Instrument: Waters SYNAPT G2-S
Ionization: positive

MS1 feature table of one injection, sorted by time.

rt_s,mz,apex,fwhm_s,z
838,157.962,3.0e2,39,-
838,197.901,2.5e2,36,-
838,187.405,2.1e2,24,-
838,291.867,2.1e2,39,-
838,410.817,1.9e2,39,-
838,358.843,1.8e2,44,-
843,307.861,1.1e3,62,1
843,275.889,5.7e2,55,-
843,385.839,5.7e2,31,-
843,276.885,5.1e2,59,-
843,110.961,4.6e2,28,-
843,261.921,3.6e2,28,-
843,231.888,3.3e2,31,-
843,284.849,2.8e2,31,-
843,270.890,2.5e2,55,-
843,252.896,2.5e2,44,-
843,326.865,2.5e2,20,-
843,280.095,2.2e2,39,-
846,276.881,4.7e2,21,-
846,322.890,4.6e2,28,-
846,297.875,3.8e2,44,-
846,108.962,2.4e2,42,-
846,270.920,2.4e2,24,-
846,194.007,2.3e2,40,-
846,347.817,2.0e2,24,-
846,404.843,1.7e2,44,-
851,196.911,8.7e2,23,-
851,133.912,4.2e2,39,-
851,263.870,3.7e2,24,-
851,343.808,3.4e2,23,-
851,411.756,3.4e2,39,-
851,192.912,2.4e2,23,-
854,218.869,1.9e2,55,-
854,390.818,1.7e2,28,-
858,301.848,4.3e2,23,-
858,186.922,3.0e2,44,-
858,105.963,2.3e2,24,-
858,182.932,2.0e2,36,-
858,156.994,1.9e2,28,-
863,274.951,3.5e2,31,-
863,229.144,2.2e2,44,-
863,361.822,2.0e2,31,-
866,110.010,4.0e2,52,-
866,124.037,1.3e2,23,-
874,288.928,2.1e2,31,-
